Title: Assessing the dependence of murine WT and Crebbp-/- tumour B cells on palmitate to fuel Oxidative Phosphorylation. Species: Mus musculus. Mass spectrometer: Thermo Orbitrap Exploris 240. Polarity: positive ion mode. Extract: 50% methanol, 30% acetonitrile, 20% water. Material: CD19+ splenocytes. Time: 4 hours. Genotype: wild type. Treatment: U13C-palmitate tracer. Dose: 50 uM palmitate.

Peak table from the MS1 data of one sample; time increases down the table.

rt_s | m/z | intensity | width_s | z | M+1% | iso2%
154 | 98.071 | 6.4e5 | 4 | - | - | -
154 | 103.087 | 5.7e5 | 4 | - | - | -
154 | 101.071 | 5.1e5 | 4 | - | - | -
154 | 124.087 | 4.9e5 | 5 | - | - | -
154 | 165.147 | 2.3e5 | 21 | - | - | -
154 | 735.683 | 2.1e5 | 14 | - | - | -
154 | 137.115 | 2.0e5 | 17 | - | - | -
154 | 101.035 | 1.9e5 | 6 | - | - | -
154 | 144.982 | 1.6e5 | 20 | - | - | -
154 | 140.082 | 8.3e4 | 6 | - | - | -
154 | 208.170 | 8.2e4 | 15 | - | - | -
154 | 189.139 | 7.8e4 | 22 | - | - | -
154 | 258.206 | 7.4e4 | 23 | - | - | -
154 | 243.159 | 6.9e4 | 30 | - | - | -
154 | 229.143 | 6.7e4 | 40 | - | - | -
154 | 237.185 | 6.1e4 | 34 | - | - | -
154 | 134.097 | 5.7e4 | 13 | - | - | -
154 | 737.699 | 5.2e4 | 15 | - | - | -
154 | 240.056 | 4.8e4 | 8 | - | - | -
154 | 257.150 | 6.5e5 | 208 | - | - | -
154 | 704.579 | 5.7e5 | 13 | 1 | 14 | -
154 | 811.669 | 4.9e5 | 17 | 1 | 45 | -
154 | 193.134 | 2.9e5 | 14 | - | - | -
154 | 388.197 | 2.5e5 | 8 | - | - | -
154 | 684.203 | 2.4e5 | 26 | 1 | 62 | 37
154 | 170.096 | 1.7e5 | 12 | - | - | -
154 | 251.103 | 1.4e5 | 25 | - | - | -
154 | 719.629 | 1.2e5 | 13 | - | - | -
154 | 227.164 | 1.2e5 | 38 | - | - | -
154 | 482.405 | 1.2e5 | 26 | - | - | -
154 | 238.092 | 1.1e5 | 22 | - | - | -
154 | 181.134 | 1.1e5 | 14 | - | - | -
154 | 526.432 | 9.0e4 | 25 | - | - | -
154 | 90.055 | 7.9e4 | 14 | - | - | -
154 | 223.169 | 7.7e4 | 52 | - | - | -
154 | 701.560 | 7.6e4 | 14 | - | - | -
154 | 452.395 | 7.4e4 | 35 | - | - | -
154 | 251.185 | 7.3e4 | 19 | - | - | -
154 | 363.192 | 7.3e4 | 28 | - | - | -
154 | 364.342 | 6.8e4 | 18 | - | - | -
